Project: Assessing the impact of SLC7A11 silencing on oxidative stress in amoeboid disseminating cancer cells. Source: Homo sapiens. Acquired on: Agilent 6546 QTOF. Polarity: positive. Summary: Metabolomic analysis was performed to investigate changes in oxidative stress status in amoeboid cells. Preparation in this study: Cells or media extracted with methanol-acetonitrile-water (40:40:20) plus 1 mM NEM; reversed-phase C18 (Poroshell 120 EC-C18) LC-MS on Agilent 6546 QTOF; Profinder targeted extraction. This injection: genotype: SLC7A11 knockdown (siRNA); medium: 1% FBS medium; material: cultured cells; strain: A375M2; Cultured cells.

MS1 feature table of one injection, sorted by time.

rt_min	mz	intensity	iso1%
12.53	1157.815	6.4e3	-
12.54	1321.893	1.0e4	-
12.54	1322.021	9.8e3	-
12.54	1158.126	8.9e3	-
12.54	1299.413	7.9e3	-
12.54	1044.212	7.5e3	-
12.56	1156.037	1.1e4	-
12.56	1485.323	1.0e4	-
12.56	1302.533	9.7e3	-
12.56	1140.032	9.5e3	-
12.56	1293.533	6.8e3	-
12.56	1136.311	6.5e3	136
12.56	947.481	6.1e3	-
12.58	1040.038	1.7e4	-
12.58	1300.046	1.4e4	-
12.58	1280.803	8.4e3	-
12.58	1293.670	8.3e3	-
12.58	1026.638	7.8e3	-
12.58	1035.342	6.6e3	-
12.59	1138.711	8.6e3	-
12.59	140.949	8.0e3	-
12.59	1140.483	7.0e3	-
12.59	1158.260	6.4e3	-
12.61	1138.486	1.4e4	-
12.61	1140.800	7.6e3	-
12.61	1039.932	7.4e3	-
12.61	1460.024	7.1e3	-
12.61	1159.806	7.1e3	-
12.61	1026.337	7.0e3	-
12.61	1035.241	6.3e3	-
12.61	1150.145	6.0e3	-
12.61	1293.785	6.0e3	-
12.63	1136.167	1.6e4	-
12.63	1149.706	7.8e3	122
12.63	1040.141	7.8e3	-
12.63	1150.153	7.5e3	-
12.63	1034.934	7.4e3	-
12.63	1138.272	7.0e3	-
12.63	1149.584	6.3e3	129
12.63	1026.028	5.7e3	152
12.64	311.100	1.1e4	-
12.64	1155.925	9.9e3	-
12.64	1293.424	8.6e3	-
12.64	1280.418	7.4e3	-
12.64	1293.548	7.0e3	-
12.64	1293.412	6.7e3	-
12.64	1035.229	6.3e3	-
12.64	1149.915	6.0e3	-
12.66	1140.470	7.5e3	-
12.66	1304.411	7.4e3	-
12.66	1150.265	7.2e3	-
12.66	566.839	6.0e3	-
12.66	626.763	5.1e3	-
12.66	418.872	4.7e3	-
12.66	1305.529	4.6e3	-
12.68	1135.712	1.1e4	-
12.68	1155.366	9.4e3	-
12.68	273.164	8.8e3	-
12.68	1299.921	7.9e3	-
12.68	1277.553	7.9e3	-
12.68	1040.434	6.8e3	-
12.68	1293.654	6.8e3	-
12.68	929.398	6.4e3	-
12.68	1140.597	5.6e3	-
12.68	1169.481	5.3e3	-
12.68	1280.929	4.9e3	-
12.69	1293.798	7.6e3	-
12.69	852.367	7.1e3	-
12.69	1293.536	7.1e3	-
12.69	475.245	5.4e3	-
12.69	537.388	4.7e3	-
12.69	1485.901	4.6e3	-
12.71	1149.815	8.8e3	-
12.71	1150.044	8.6e3	-
12.71	1035.135	8.5e3	-
12.71	1034.941	7.2e3	-
12.71	1159.920	6.5e3	-
12.71	1302.409	5.2e3	-
12.71	1037.128	4.8e3	-
12.73	1136.051	1.3e4	-
12.73	1155.488	7.0e3	-
12.73	1299.673	5.3e3	-
12.73	372.867	5.2e3	-
12.73	1184.259	5.1e3	-
12.73	1188.469	5.1e3	132
12.73	930.038	4.7e3	-
12.73	1162.797	4.6e3	-
12.74	325.112	1.1e4	-
12.74	929.858	8.9e3	-
12.74	1188.855	7.4e3	-
12.74	1299.798	7.1e3	-
12.74	1138.380	6.7e3	-
12.74	1023.041	6.6e3	-
12.74	1080.696	5.7e3	-
12.74	941.120	5.3e3	-
12.74	1188.554	5.3e3	-
12.74	1322.035	5.2e3	-
12.74	1293.806	4.7e3	-
12.74	1192.556	4.6e3	105
12.76	1278.294	9.7e3	-
